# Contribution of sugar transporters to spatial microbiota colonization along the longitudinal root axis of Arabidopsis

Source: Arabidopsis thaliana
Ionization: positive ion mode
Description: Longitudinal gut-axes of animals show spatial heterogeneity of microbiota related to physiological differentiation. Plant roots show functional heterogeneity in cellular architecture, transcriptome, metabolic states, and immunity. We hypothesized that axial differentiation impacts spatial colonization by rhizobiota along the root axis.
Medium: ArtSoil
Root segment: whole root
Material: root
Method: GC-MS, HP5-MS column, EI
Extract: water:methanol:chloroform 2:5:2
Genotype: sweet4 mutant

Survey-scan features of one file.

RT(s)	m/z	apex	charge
519	269.0	1.1e5	1
519	151.0	1.0e5	1
519	227.0	1.0e5	1
519	221.1	9.4e4	1
519	115.0	7.7e4	-
519	119.0	7.3e4	-
519	181.0	6.9e4	1
519	179.0	5.4e4	-
519	121.0	4.7e4	1
519	165.0	4.7e4	1
519	253.0	4.5e4	1
519	267.0	4.4e4	1
519	105.0	3.7e4	-
519	255.0	3.6e4	1
519	132.1	3.0e4	-
519	163.0	2.8e4	1
519	167.0	2.5e4	1
519	197.0	2.1e4	1
519	61.0	1.9e4	-
519	178.0	1.7e4	-
525	181.0	2.3e4	1
525	155.0	1.9e4	1
530	180.0	2.5e4	1
532	158.1	8.7e4	1
532	218.1	1.9e4	-
534	102.1	3.9e4	1
535	142.1	4.7e4	1
541	174.1	1.0e5	1
541	248.1	2.0e4	1
542	247.1	1.8e4	-
545	341.0	4.1e4	1
546	429.1	1.9e4	1
559	184.0	2.1e4	1
562	245.0	1.8e4	1
570	215.1	3.4e4	1
571	115.1	3.5e5	1
571	145.1	3.5e5	1
571	97.1	3.3e5	1
571	127.1	1.9e5	-
571	129.1	1.4e5	-
571	69.1	1.1e5	-
571	111.1	7.6e4	1
571	109.1	7.0e4	-
571	128.1	7.0e4	-
571	72.1	4.9e4	-
571	71.1	4.6e4	-
571	83.1	3.3e4	-
571	87.1	3.0e4	1
571	131.0	2.5e4	-
571	201.2	2.3e4	1
571	85.1	2.3e4	-
571	114.1	2.1e4	-
571	84.1	2.1e4	-
573	241.1	2.0e4	1
576	204.1	5.0e5	1
576	218.1	3.0e5	1
576	73.1	2.1e5	1
576	100.0	5.9e4	-
576	188.1	4.8e4	-
576	116.0	2.0e4	-
576	189.1	2.0e4	-
576	133.0	1.8e4	-
576	278.1	3.6e4	1
576	306.1	2.1e4	1
579	156.1	9.6e4	1
583	141.1	3.6e4	1
589	117.1	1.3e5	1
589	73.1	1.2e5	1
589	306.1	5.4e4	1
589	143.1	3.1e4	-
589	234.1	3.1e4	1
589	233.1	2.8e4	-
589	116.1	1.9e4	-
590	201.1	2.6e4	1
594	218.1	2.1e5	-
594	219.1	2.1e5	1
594	73.1	2.0e5	1
594	117.1	1.2e5	1
594	291.1	8.2e4	-
594	101.1	5.3e4	-
594	292.1	5.0e4	-
594	100.1	2.7e4	-
594	129.0	2.6e4	-
594	293.1	2.0e4	1
594	131.0	2.0e4	-
594	130.0	1.9e4	-
594	202.1	1.8e4	-
594	203.1	1.7e4	-
594	128.1	2.9e4	-
599	221.1	4.5e4	1
602	201.1	2.6e4	1
613	160.0	2.6e4	1
628	243.1	2.0e4	1
643	71.1	4.9e4	-
643	72.1	4.3e4	-
647	155.1	4.6e4	1
647	211.0	2.4e4	1
653	281.1	2.0e4	1
655	147.0	2.7e5	1
655	73.1	2.1e5	1
655	233.1	8.5e4	1
655	245.1	4.5e4	1
655	189.1	3.6e4	-
655	190.1	3.0e4	-
655	133.0	2.8e4	-
655	191.1	2.5e4	1
655	175.0	2.1e4	1
655	335.1	1.9e4	1
655	101.0	1.7e4	1
662	73.1	6.3e4	-
662	117.1	2.9e4	-
662	116.0	2.1e4	-
662	100.0	2.0e4	-
662	243.1	2.8e4	1
662	115.1	2.6e4	-
666	73.1	9.4e4	1
666	83.1	7.5e4	1
666	155.1	7.1e4	1
666	97.1	6.7e4	1
666	143.0	3.9e4	1
666	111.1	1.7e4	1
666	125.1	1.7e4	-
667	159.1	1.2e5	1
667	75.0	5.9e4	-
667	216.1	4.7e4	1
667	245.1	4.0e4	1
667	215.1	3.8e4	-
667	69.0	3.4e4	-
667	117.0	2.8e4	1
667	139.1	2.6e4	1
667	127.0	1.8e4	1
667	231.1	1.7e4	1
669	174.1	1.7e4	-
672	102.1	1.8e4	-
672	306.2	4.7e4	1
673	176.1	3.4e4	1
674	217.1	3.3e4	-
675	232.1	5.6e5	1
675	218.1	1.0e5	1
675	100.0	8.9e4	1
675	202.1	4.7e4	1
675	188.1	4.6e4	1
675	117.0	2.5e4	1
675	149.1	2.1e4	1
675	73.1	2.9e5	1
675	133.0	2.0e4	-
676	156.1	7.2e5	1
676	258.1	7.8e4	1
676	230.1	5.9e4	1
677	84.0	1.8e4	-
679	100.0	1.8e4	-
680	174.1	4.1e5	1
680	304.2	1.2e5	1
680	73.1	1.1e5	1
680	86.0	3.0e4	1
680	246.1	2.2e4	1
680	216.1	2.1e4	-
680	143.0	1.9e4	-
683	117.0	2.8e4	1
683	229.1	1.8e4	1
683	173.1	4.9e4	1
683	155.1	4.0e4	1
683	97.1	3.9e4	1
683	159.1	1.7e4	1
684	314.1	3.3e4	1
688	263.2	3.9e4	1
691	239.0	2.0e4	1
696	220.1	2.2e4	-
696	218.1	2.0e4	-
697	221.1	2.7e4	1
701	217.1	2.4e4	1
707	383.2	2.3e4	1
707	363.1	2.1e4	1
708	133.0	1.7e4	-
708	148.1	1.9e5	-
708	174.1	7.7e4	1
716	117.0	2.0e4	-
716	205.1	1.8e4	1
716	306.1	2.0e4	1
722	342.1	4.3e4	1
722	239.0	3.2e4	1
725	217.1	2.0e4	1
730	156.1	4.4e4	1
730	129.1	1.9e4	-
731	246.1	2.8e5	1
731	73.1	1.1e5	1
731	128.1	5.9e4	-
731	230.1	2.9e4	1
731	348.2	2.1e4	1
731	84.0	1.9e4	-
736	218.1	2.6e4	1
736	110.1	2.0e4	1
737	96.1	6.1e4	-
737	61.0	4.4e4	-
737	138.1	2.4e4	1
737	185.1	2.2e4	1
740	188.1	2.0e4	1
760	73.1	1.7e5	-
760	116.1	1.3e5	-
760	231.1	1.1e5	1
760	132.1	6.9e4	-
760	188.1	5.9e4	1
760	141.1	5.5e4	-
760	131.0	3.1e4	-
760	74.1	2.3e4	-
760	100.0	2.3e4	-
760	202.0	2.1e4	-
760	133.0	2.0e4	-
760	258.1	1.7e4	1
760	117.1	3.3e4	-
760	218.1	2.7e4	1
769	103.0	2.6e4	1
769	217.1	2.5e4	1
769	307.2	1.8e4	1
771	173.1	3.1e4	1
771	156.1	2.0e4	-
771	155.1	1.7e4	-
774	268.1	3.2e4	1
774	199.1	3.6e4	1
775	277.2	2.7e4	1
775	129.0	2.5e4	-
778	84.1	2.3e4	-
778	97.1	1.9e4	-
781	100.1	6.4e4	1
781	113.1	1.8e4	-
782	73.1	9.8e4	-
782	204.1	8.8e4	1
782	217.1	8.4e4	1
782	333.2	2.1e4	1
795	73.1	2.1e5	1
795	205.1	9.2e4	1
795	227.1	8.9e4	1
795	319.2	8.6e4	1
795	103.0	7.4e4	1
795	203.1	7.3e4	-
795	156.1	5.1e4	-
795	218.1	5.0e4	-
795	204.1	4.4e4	-
795	189.1	3.9e4	-
795	317.2	3.8e4	1
795	133.0	2.4e4	-
795	219.1	2.0e4	1
795	191.1	1.8e4	1
795	217.1	1.8e5	-
795	129.1	6.2e4	-
795	307.2	5.0e4	1
795	117.0	3.6e4	-
796	130.0	2.6e4	-
796	128.0	1.0e5	-
796	101.0	4.1e4	-
796	77.0	3.1e4	-
796	186.1	1.7e5	1
796	155.0	1.7e5	-
796	171.0	6.1e4	1
796	146.1	5.0e4	-
796	127.0	3.0e4	-
796	102.0	2.1e4	-
805	117.1	2.1e4	1
810	243.1	2.0e4	-
810	171.0	2.2e4	-
811	292.1	3.0e4	-
811	217.1	6.0e4	-
811	333.1	3.3e4	1
811	205.1	5.1e4	1
811	103.0	3.0e4	1
812	299.1	6.9e4	1
812	357.1	6.4e4	1
812	315.1	1.9e4	1
813	229.1	5.0e4	-
813	139.1	3.1e4	-
813	156.1	9.3e5	1
813	73.1	4.4e5	1
813	155.1	3.9e5	-
813	245.1	2.9e5	1
813	203.1	1.2e5	-
813	131.0	7.8e4	-
813	347.2	7.5e4	1
813	128.1	7.4e4	-
813	145.1	4.7e4	-
813	149.0	4.1e4	1
813	114.1	3.6e4	-
813	126.1	3.6e4	-
813	100.0	3.5e4	-
813	227.1	3.3e4	-
813	204.1	3.1e4	-
813	230.1	3.0e4	-
813	116.0	2.7e4	-
813	130.0	2.7e4	-
813	301.1	2.5e4	-
813	362.2	2.5e4	1
813	142.1	2.4e4	-
813	115.0	2.4e4	-
813	273.1	2.4e4	1
813	188.1	2.1e4	-
813	132.0	2.0e4	-
813	72.1	1.8e4	-
814	133.0	4.0e4	-
814	129.1	2.9e4	-
814	232.1	6.1e4	1
814	257.1	2.8e4	-
814	217.1	5.5e5	1
814	450.3	4.8e4	1
814	191.1	3.3e4	1
814	305.1	3.2e4	1
817	292.1	1.9e4	1
825	292.1	3.5e4	1
825	217.1	1.9e4	-
829	121.0	1.7e4	1
829	214.1	2.1e4	1
831	334.2	2.5e4	1
832	204.1	2.1e4	1
838	204.1	5.2e4	1
838	191.1	2.5e4	1
840	73.1	1.4e5	1
841	273.1	2.1e5	1
841	347.1	5.1e4	1
841	375.1	4.8e4	1
841	363.2	4.6e4	1
841	211.0	2.8e4	1
841	465.2	2.1e4	1
841	183.0	1.8e4	-
845	258.2	2.2e4	1
845	117.0	1.8e4	-
846	217.1	2.4e4	-
857	73.1	3.5e5	1
857	173.0	2.5e5	1
857	157.0	1.8e5	1
857	316.1	1.6e5	1
857	129.0	6.0e4	-
857	290.1	4.1e4	1
857	246.1	3.7e4	-
857	133.0	3.6e4	-
857	117.0	2.8e4	1
857	231.1	2.7e4	1
857	89.0	2.6e4	1
857	103.0	2.4e4	1
857	245.1	9.9e4	-
857	143.0	2.2e4	1
857	217.1	2.0e4	-
862	264.1	2.4e4	1
866	228.1	8.2e4	1
866	129.0	4.6e4	-
866	213.1	3.7e4	1
870	157.0	4.3e4	1
870	129.0	1.7e4	-
870	173.0	6.4e4	1
870	316.1	3.4e4	1
872	103.0	3.4e4	-
872	307.1	2.9e4	1
875	275.1	3.7e4	1
875	217.1	7.7e4	1
875	205.1	6.0e4	1
875	103.0	3.5e4	1
875	219.1	2.9e4	-
875	292.1	2.7e4	1
875	247.1	2.5e4	1
875	129.0	2.0e4	-
875	305.1	2.0e4	1
875	157.0	2.6e4	-
875	117.0	2.0e4	-
875	131.0	3.3e4	-
875	133.0	2.9e4	-
875	204.1	2.2e4	-
875	319.1	1.8e4	1
875	132.0	1.7e4	-
876	331.2	4.7e5	1
876	73.1	4.4e5	1
876	188.1	1.7e5	-
876	187.1	1.3e5	-
876	243.1	1.0e5	1
876	189.1	9.7e4	-
876	100.0	9.4e4	-
876	201.1	6.7e4	-
876	261.1	6.4e4	1
876	316.1	5.4e4	-
876	146.1	4.9e4	-
876	171.1	4.8e4	-
876	357.2	4.5e4	1
876	173.1	3.8e4	-
876	130.0	3.2e4	-
876	330.2	3.1e4	-
876	190.1	2.7e4	-
876	258.1	2.5e4	-
876	172.1	2.4e4	-
876	174.1	2.3e4	-
876	72.1	2.3e4	-
876	317.1	2.3e4	-
876	116.0	1.8e4	-
876	431.2	1.3e5	1
876	446.2	1.2e5	1
876	356.2	3.5e4	-
876	202.1	1.9e4	-
876	307.2	2.2e4	1
878	518.3	3.1e4	1
878	428.2	2.1e4	1
881	191.1	6.0e4	1
882	204.1	3.8e5	-
882	133.0	1.0e5	-
885	205.1	1.1e6	1
885	73.1	9.2e5	1
